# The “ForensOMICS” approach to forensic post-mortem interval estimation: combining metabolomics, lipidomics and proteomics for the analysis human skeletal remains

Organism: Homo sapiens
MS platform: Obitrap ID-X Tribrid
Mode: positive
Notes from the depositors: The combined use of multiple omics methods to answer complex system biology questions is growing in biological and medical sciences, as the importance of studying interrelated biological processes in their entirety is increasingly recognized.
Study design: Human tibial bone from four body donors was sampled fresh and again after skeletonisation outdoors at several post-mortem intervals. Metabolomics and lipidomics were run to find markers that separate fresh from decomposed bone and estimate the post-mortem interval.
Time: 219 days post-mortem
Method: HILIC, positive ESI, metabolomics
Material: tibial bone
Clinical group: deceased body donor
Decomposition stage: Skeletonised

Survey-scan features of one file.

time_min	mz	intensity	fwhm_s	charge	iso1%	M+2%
8.49	299.1343	8.2e4	6	-	-	-
8.49	130.0859	7.9e4	6	-	-	-
8.49	146.0921	7.0e4	7	-	-	-
8.49	482.2235	6.4e4	3	-	-	-
8.49	284.1234	5.7e4	4	-	-	-
8.49	373.2080	5.4e4	3	-	-	-
8.49	302.1339	4.8e4	4	-	-	-
8.49	361.2189	4.5e4	5	-	-	-
8.49	343.1972	3.9e4	3	-	-	-
8.49	374.2144	3.4e4	5	-	-	-
8.49	456.2088	3.4e4	3	-	-	-
8.50	442.1928	1.7e5	4	1	23	-
8.50	407.1539	1.7e5	3	-	-	-
8.50	430.2292	1.2e5	4	-	-	-
8.50	231.1698	1.2e5	3	-	-	-
8.50	138.0547	9.4e4	4	-	-	-
8.50	336.1160	8.9e4	3	-	-	-
8.50	513.2292	8.8e4	3	-	-	-
8.50	229.1178	8.2e4	3	-	-	-
8.50	539.2448	6.7e4	5	-	-	-
8.50	170.1172	6.5e4	3	-	-	-
8.50	411.1869	6.4e4	3	-	-	-
8.50	173.4602	5.8e4	4	-	-	-
8.50	169.0968	5.8e4	5	-	-	-
8.50	227.1021	5.6e4	2	-	-	-
8.50	371.1562	5.3e4	3	-	-	-
8.50	329.1448	5.2e4	3	-	-	-
8.50	239.0634	5.1e4	3	-	-	-
8.50	131.0812	5.1e4	3	-	-	-
8.50	189.0866	5.0e4	3	-	-	-
8.50	155.0812	5.0e4	8	-	-	-
8.50	185.0917	5.0e4	3	-	-	-
8.50	416.1774	4.9e4	3	-	-	-
8.50	310.1004	4.9e4	3	-	-	-
8.50	354.1171	4.6e4	5	-	-	-
8.50	158.1172	4.5e4	4	-	-	-
8.50	286.1029	4.4e4	3	-	-	-
8.50	359.1559	4.3e4	3	-	-	-
8.50	217.0815	4.3e4	3	-	-	-
8.50	261.0453	4.2e4	3	-	-	-
8.50	148.0966	4.1e4	3	-	-	-
8.50	276.1073	4.1e4	3	-	-	-
8.50	465.1606	4.1e4	3	-	-	-
8.50	156.1016	4.0e4	4	-	-	-
8.50	359.1920	4.0e4	3	-	-	-
8.50	343.1606	3.9e4	3	-	-	-
8.50	243.0971	3.9e4	3	-	-	-
8.50	270.1078	3.7e4	4	-	-	-
8.50	260.1599	3.7e4	4	-	-	-
8.50	272.1235	3.4e4	4	-	-	-
8.50	429.1356	3.3e4	4	-	-	-
8.51	158.0921	1.6e5	3	-	-	-
8.51	113.1070	1.4e5	5	-	-	-
8.51	213.1230	1.2e5	3	-	-	-
8.51	190.1070	8.4e4	3	-	-	-
8.51	141.0655	8.4e4	3	-	-	-
8.51	300.1185	6.4e4	3	-	-	-
8.51	214.1181	4.7e4	4	-	-	-
8.51	116.0703	4.5e4	5	-	-	-
8.51	201.0866	4.4e4	3	-	-	-
8.51	197.1029	4.3e4	3	-	-	-
8.51	174.1121	4.3e4	4	-	-	-
8.51	183.1124	4.2e4	5	-	-	-
8.51	858.6002	4.1e4	16	-	-	-
8.51	345.1406	4.0e4	3	-	-	-
8.51	215.1022	3.7e4	2	-	-	-
8.51	200.1138	3.4e4	4	-	-	-
8.51	332.3307	3.4e4	18	-	-	-
8.51	240.1337	3.2e4	3	-	-	-
8.51	171.0761	3.2e4	5	-	-	-
8.51	508.9934	3.1e4	9	-	-	-
8.52	564.3581	2.1e5	18	1	21	-
8.52	660.4840	1.5e5	21	-	-	-
8.52	491.3736	8.2e4	9	-	-	-
8.52	880.1118	6.3e4	4	-	-	-
8.52	479.3093	5.5e4	3	-	-	-
8.52	240.1801	5.3e4	9	-	-	-
8.52	371.2277	5.3e4	9	-	-	-
8.52	876.6599	5.1e4	14	-	-	-
8.52	482.4047	4.8e4	23	-	-	-
8.52	563.7364	4.5e4	10	-	-	-
8.52	626.0620	4.3e4	6	-	-	-
8.52	419.3156	4.3e4	20	-	-	-
8.52	819.5091	4.3e4	9	2	100	-
8.52	949.7205	4.1e4	13	-	-	-
8.52	629.4702	4.1e4	7	-	-	-
8.52	173.0918	4.0e4	3	-	-	-
8.52	598.0846	3.8e4	6	-	-	-
8.52	483.8779	3.8e4	15	-	-	-
8.52	964.7130	3.8e4	20	1	62	-
8.52	552.4829	3.8e4	8	-	-	-
8.52	100.1118	3.7e4	8	-	-	-
8.52	233.1491	3.5e4	3	-	-	-
8.52	342.2124	3.4e4	29	-	-	-
8.52	140.9954	3.3e4	11	-	-	-
8.52	211.1074	3.2e4	4	-	-	-
8.52	568.4776	3.1e4	9	-	-	-
8.52	645.4648	2.2e5	8	1	32	-
8.52	527.4020	2.0e5	8	-	-	-
8.52	608.3845	1.3e5	27	-	-	-
8.52	169.1696	1.3e5	7	-	-	-
8.52	756.0316	1.3e5	7	-	-	-
8.52	139.1227	1.1e5	8	-	-	-
8.52	638.4706	1.1e5	21	-	-	-
8.52	167.1539	1.1e5	5	-	-	-
8.52	652.4106	1.1e5	16	-	-	-
8.52	594.4445	1.0e5	8	-	-	-
8.52	836.0857	1.0e5	3	-	-	-
8.52	328.2324	9.6e4	28	-	-	-
8.52	349.1831	8.6e4	3	-	-	-
8.52	416.2851	8.6e4	9	-	-	-
8.52	992.7437	7.7e4	15	-	-	-
8.52	731.4576	7.1e4	9	-	-	-
8.52	712.5075	7.0e4	14	-	-	-
8.52	577.3659	6.9e4	8	-	-	-
8.52	684.5611	6.1e4	12	-	-	-
8.52	607.0938	5.4e4	9	-	-	-
8.52	568.7337	5.0e4	5	-	-	-
8.52	142.0860	5.0e4	6	-	-	-
8.52	705.0119	4.9e4	10	-	-	-
8.52	710.4474	4.7e4	4	-	-	-
8.52	549.0614	4.4e4	11	-	-	-
8.52	611.0523	4.4e4	14	-	-	-
8.52	116.1067	3.9e4	13	-	-	-
8.52	700.5555	3.8e4	10	-	-	-
8.52	200.1392	3.5e4	2	-	-	-
8.52	436.3993	3.4e4	20	-	-	-
8.52	173.4632	3.3e4	7	-	-	-
8.52	887.6092	3.3e4	5	-	-	-
8.52	506.3922	3.1e4	11	-	-	-
8.53	535.3995	1.2e5	9	1	35	-
8.53	643.9067	6.5e4	8	-	-	-
8.53	539.0488	4.9e4	13	3	97	-
8.53	166.1335	4.1e4	3	-	-	-
8.54	141.1384	4.4e4	7	-	-	-
8.54	128.0815	3.1e4	10	-	-	-
8.55	126.0546	2.4e5	14	-	-	-
8.55	800.0574	6.6e4	10	-	-	-
8.55	800.5598	3.2e4	24	-	-	-
8.56	667.9796	1.5e5	9	-	-	-
8.56	563.0679	7.5e4	5	-	-	-
8.56	668.4809	5.5e4	12	-	-	-
8.56	832.6342	4.2e4	13	-	-	-
8.56	656.5298	4.1e4	7	-	-	-
8.56	923.6374	3.9e4	6	-	-	-
8.56	187.1259	3.8e4	3	-	-	-
8.56	464.2989	3.8e4	15	-	-	-
8.56	721.5059	3.6e4	13	-	-	-
8.56	583.4095	3.5e4	13	-	-	-
8.56	379.2490	3.4e4	16	-	-	-
8.56	744.5823	3.2e4	17	-	-	-
8.57	537.6759	6.8e4	20	-	-	-
8.57	508.6595	5.7e4	13	-	-	-
8.57	467.3006	4.8e4	10	-	-	-
8.57	489.3138	4.2e4	7	-	-	-
8.57	539.7179	3.2e4	3	-	-	-
8.59	704.5096	1.2e5	15	-	-	-
8.59	749.0381	4.3e4	5	-	-	-
8.59	841.5223	4.1e4	13	2	57	-
8.59	103.9553	3.2e4	16	-	-	-
8.60	791.5588	2.3e5	8	2	87	-
8.60	144.9818	2.1e5	44	-	-	-
8.60	505.3894	1.9e5	10	-	-	-
8.60	645.9666	1.8e5	16	1	21	-
8.60	733.5172	1.7e5	10	2	89	-
8.60	527.9038	1.6e5	14	-	-	-
8.60	601.9404	1.6e5	8	2	51	-
8.60	726.5229	1.5e5	16	-	-	-
8.60	755.5301	1.5e5	20	-	-	-
8.60	579.9271	1.5e5	12	2	53	-
8.60	577.7439	1.3e5	3	-	-	-
8.60	535.9012	1.1e5	24	-	-	-
8.60	513.8880	1.0e5	4	-	-	-
8.60	187.0450	1.0e5	8	-	-	-
8.60	835.5847	1.0e5	15	-	-	-
8.60	948.7174	9.9e4	9	-	-	-
8.60	778.0445	9.4e4	12	-	-	-
8.60	860.6654	9.2e4	9	-	-	-
8.60	592.7537	8.9e4	9	-	-	-
8.60	821.5699	8.8e4	2	-	-	-
8.60	533.7174	8.4e4	8	3	77	-
8.60	567.3611	8.3e4	2	-	-	-
8.60	879.6107	8.1e4	8	1	52	-
8.60	555.3528	7.6e4	6	2	43	-
8.60	523.0003	7.4e4	8	-	-	-
8.60	687.9331	7.3e4	10	-	-	-
8.60	184.1223	7.3e4	3	-	-	-
8.60	622.1041	7.3e4	6	-	-	-
8.60	902.1244	6.8e4	3	-	-	-
8.60	554.0583	6.4e4	5	-	-	-
8.60	552.6857	6.4e4	8	-	-	-
8.60	660.9855	6.3e4	6	-	-	-
8.60	797.4977	5.9e4	6	-	-	-
8.60	597.7499	5.9e4	3	-	-	-
8.60	568.3995	5.7e4	3	-	-	-
8.60	596.3772	5.7e4	10	-	-	-
8.60	493.9844	5.6e4	10	3	62	-
8.60	788.6088	5.5e4	6	-	-	-
8.60	583.0750	5.1e4	6	-	-	-
8.60	616.9583	4.9e4	7	-	-	-
8.60	930.2573	4.4e4	7	-	-	-
8.60	640.5351	4.3e4	20	-	-	-
8.60	327.3810	4.1e4	11	-	-	-
8.60	843.5825	4.0e4	23	-	-	-
8.60	596.5089	3.9e4	12	-	-	-
8.60	924.1402	3.8e4	9	-	-	-
8.60	612.7602	3.6e4	6	-	-	-
8.60	101.0707	3.6e4	7	-	-	-
8.60	468.3889	3.5e4	13	-	-	-
8.60	651.4837	3.4e4	6	-	-	-
8.60	370.7356	3.1e4	5	-	-	-
8.61	142.5985	4.0e4	8	-	-	-
8.62	173.4627	1.1e5	2	-	-	-
8.62	218.9193	7.3e4	22	-	-	-
8.62	494.8113	5.1e4	5	-	-	-
8.62	143.5672	3.3e4	9	-	-	-
8.62	196.1257	3.3e4	5	-	-	-
8.64	143.0838	2.5e5	9	-	-	-
8.64	143.0759	2.0e5	3	-	-	-
8.64	323.0196	5.0e4	8	-	-	-
8.64	581.7015	4.8e4	13	-	-	-
8.64	143.0620	4.2e4	7	-	-	-
8.64	524.3735	3.7e4	18	-	-	-
8.65	143.0897	8.8e4	8	-	-	-
8.65	143.1014	8.2e4	6	-	-	-
8.65	142.6005	5.3e4	3	-	-	-
8.65	553.7240	5.2e4	7	-	-	-
8.65	159.1124	4.6e4	11	-	-	-
8.65	143.5644	4.5e4	7	-	-	-
8.65	822.0710	4.2e4	16	-	-	-
8.65	122.0710	4.1e4	4	-	-	-
8.65	797.9984	3.9e4	18	-	-	-
8.65	511.3267	3.6e4	7	-	-	-
8.66	265.1112	2.3e5	3	-	-	-
8.66	270.1806	5.4e4	5	-	-	-
8.66	523.6691	4.6e4	9	-	-	-
8.66	599.8806	4.5e4	15	-	-	-
8.66	617.9316	4.5e4	9	-	-	-
8.66	526.4306	4.4e4	21	-	-	-
8.66	625.7281	4.3e4	5	-	-	-
8.66	240.1518	3.7e4	20	-	-	-
8.66	638.9722	3.5e4	5	-	-	-
8.66	242.9249	3.4e4	16	-	-	-
8.67	683.9709	3.2e4	23	2	83	-
8.68	181.0944	4.4e4	6	-	-	-
8.69	688.4339	3.1e4	4	-	-	-
8.70	353.8687	3.6e4	12	-	-	-
8.71	552.4826	3.6e4	8	-	-	-
8.72	216.9223	2.0e5	29	-	-	-
8.72	352.8973	1.0e5	25	-	-	-
8.72	356.9091	6.1e4	12	-	-	-
8.72	424.8968	5.7e4	27	-	-	-
8.72	492.8837	5.0e4	25	-	-	-
8.72	421.8562	4.1e4	10	-	-	-
8.73	306.8939	7.8e4	10	-	-	-
8.74	393.2097	1.1e5	22	-	-	-
8.74	525.2873	5.8e4	17	-	-	-
8.74	489.8431	3.1e4	11	-	-	-
8.75	420.8849	1.5e5	25	-	-	-
8.75	624.8462	1.1e5	19	-	-	-
8.75	560.8706	3.4e4	19	-	-	-
8.75	762.8187	3.2e4	18	-	-	-
8.76	349.1830	1.1e5	22	-	-	-
8.76	556.8589	1.0e5	21	-	-	-
8.76	437.2354	9.4e4	16	1	20	-
8.76	896.7950	6.2e4	18	-	-	-
8.76	422.8820	5.5e4	18	-	-	-
8.76	540.8887	5.1e4	18	-	-	-
8.76	490.8692	4.4e4	13	-	-	-
8.76	694.8313	4.2e4	16	-	-	-
8.76	226.9405	3.8e4	10	-	-	-
8.76	640.4466	3.7e4	4	-	-	-
8.76	558.8561	3.6e4	23	-	-	-
8.76	696.8454	3.5e4	19	-	-	-
8.76	482.2645	3.3e4	4	-	-	-
8.76	657.3659	3.1e4	17	-	-	-
8.77	261.1304	8.8e4	23	-	-	-
8.77	173.4603	8.5e4	16	-	-	-
8.77	828.8081	7.7e4	17	-	-	-
8.77	613.3393	3.3e4	22	-	-	-
8.77	728.4993	3.2e4	8	2	75	-
8.78	893.7896	4.5e4	14	-	-	-
8.78	626.8440	3.9e4	18	-	-	-
8.79	488.8720	1.1e5	24	-	-	-
8.79	692.8337	1.0e5	19	-	-	-
8.79	760.8207	8.8e4	19	-	-	-
8.79	964.7827	5.2e4	16	-	-	-
8.79	901.8087	4.3e4	11	-	-	-
8.79	833.8220	3.8e4	14	-	-	-
8.79	867.8147	3.3e4	13	-	-	-
8.80	898.7942	3.2e4	15	-	-	-
8.81	527.8544	3.4e4	11	-	-	-
8.83	228.9553	3.4e4	20	-	-	-
8.84	481.2615	7.1e4	22	-	-	-
8.84	298.0827	6.5e4	8	-	-	-
8.84	277.1041	5.2e4	12	-	-	-
8.86	279.1423	3.5e4	16	-	-	-
8.87	157.0969	1.2e5	5	-	-	-
8.88	281.9040	1.8e5	25	-	-	-
8.88	305.1566	9.9e4	16	-	-	-
8.88	167.0788	8.6e4	15	-	-	-
8.88	299.1821	7.1e4	6	-	-	-
8.88	969.7966	4.2e4	13	-	-	-
8.89	553.8533	1.3e5	18	-	-	-
8.89	417.8793	1.3e5	22	-	-	-
8.89	227.9544	9.9e4	17	-	-	-
8.89	363.9295	6.2e4	15	-	-	-
8.89	485.8664	5.6e4	18	-	-	-
8.89	873.3319	5.2e4	9	-	-	-
8.89	442.8693	4.5e4	22	-	-	-
8.89	222.1120	4.5e4	33	-	-	-
8.89	510.8562	3.1e4	21	-	-	-
8.90	621.8406	1.2e5	18	-	-	-
8.90	499.9042	8.2e4	16	1	44	-
8.90	173.4620	7.3e4	6	-	-	-
8.90	757.8151	7.1e4	15	-	-	-
8.91	294.9383	2.2e5	18	-	-	-
8.91	217.1044	1.1e5	17	-	-	-
8.91	805.3448	5.5e4	4	-	-	-
8.91	216.1451	4.5e4	5	-	-	-
8.91	771.3514	3.2e4	11	-	-	-
8.92	940.8179	1.2e5	12	1	26	-
8.92	608.8759	1.0e5	18	1	14	-
8.92	941.3192	5.8e4	5	-	-	-
8.92	975.3124	3.8e4	5	-	-	-
8.93	804.8431	1.3e5	13	-	-	-
8.93	872.8302	1.3e5	12	1	17	-
8.93	736.8559	8.0e4	12	-	-	-
8.93	839.3382	6.4e4	6	2	121	-
8.93	907.3253	4.0e4	9	2	171	-
8.94	689.8279	6.6e4	16	-	-	-
8.94	173.0781	5.8e4	15	-	-	-
8.94	825.8025	5.6e4	15	-	-	-
8.94	935.8005	3.2e4	14	-	-	-
8.95	349.8917	1.1e5	25	-	-	-
8.95	639.9449	3.3e4	9	-	-	-
8.96	569.3135	5.1e4	21	-	-	-
8.97	123.0550	4.5e4	5	-	-	-
8.99	308.8895	3.1e4	15	-	-	-
8.99	374.8822	3.1e4	24	-	-	-
9.01	160.0965	3.7e4	13	-	-	-
9.04	125.9860	8.2e4	6	-	-	-
9.04	201.2403	3.8e4	43	-	-	-
9.04	197.6278	3.4e4	18	-	-	-
9.05	130.0860	1.1e5	5	-	-	-
9.07	548.7272	5.0e4	4	-	-	-
9.07	176.1278	3.5e4	9	-	-	-
9.07	214.2525	3.1e4	94	-	-	-
9.09	116.0703	2.1e5	7	1	7	-
9.11	202.1295	2.2e5	8	1	8	-
9.11	596.7113	3.3e4	17	-	-	-
9.11	583.4094	3.2e4	12	-	-	-
9.14	126.0547	2.1e5	27	-	-	-
9.14	280.0962	5.5e4	36	-	-	-
9.15	273.1666	4.8e4	7	-	-	-
9.16	270.1555	4.8e4	6	-	-	-
9.17	140.9954	3.4e4	23	-	-	-
9.18	130.0860	1.9e5	9	1	7	-
9.18	139.9876	5.3e4	11	-	-	-
9.18	343.8749	3.9e4	12	-	-	-
9.18	143.9587	3.3e4	10	-	-	-
9.18	243.1448	3.1e4	9	-	-	-
9.19	184.9852	6.8e4	23	-	-	-
9.20	539.0488	3.8e4	17	-	-	-
9.22	682.9981	3.8e4	16	-	-	-
9.27	199.1275	4.2e4	10	-	-	-
9.30	187.1073	3.6e4	8	-	-	-
9.33	186.2212	7.5e4	65	-	-	-
9.34	244.1109	1.2e5	6	-	-	-
9.34	353.8687	4.6e4	18	-	-	-
9.34	843.5814	4.2e4	8	2	55	-
9.34	277.1752	3.8e4	7	-	-	-
9.34	497.2717	3.4e4	6	-	-	-
9.34	666.4209	3.3e4	9	-	-	-
9.34	243.1446	3.3e4	5	-	-	-
9.34	800.5593	3.1e4	8	-	-	-
9.34	464.2989	3.1e4	6	-	-	-
9.35	421.8562	4.1e4	12	-	-	-
9.37	111.0914	8.1e4	43	-	-	-
9.37	336.1547	3.8e4	6	-	-	-
9.39	129.1019	5.1e4	8	-	-	-
9.39	190.1069	4.9e4	4	-	-	-
9.39	265.1266	3.8e4	6	-	-	-
9.40	194.0896	7.9e4	5	-	-	-
9.40	302.1704	6.9e4	5	-	-	-
9.40	775.4836	5.6e4	7	-	-	-
9.40	329.1814	5.3e4	6	-	-	-
9.40	592.4187	5.0e4	6	-	-	-
9.40	247.1647	4.8e4	5	-	-	-
9.40	578.4140	4.3e4	3	-	-	-
9.40	880.1116	4.3e4	15	-	-	-
9.40	580.4287	4.2e4	10	-	-	-
9.40	841.5232	4.1e4	3	-	-	-
9.40	553.8531	4.0e4	9	-	-	-
9.40	749.0374	3.8e4	11	-	-	-
9.40	269.2105	3.5e4	4	-	-	-
9.40	656.5297	3.1e4	9	-	-	-
9.40	717.5232	3.1e4	5	-	-	-
9.40	420.8848	6.6e4	21	-	-	-
9.40	228.2681	3.2e4	94	-	-	-
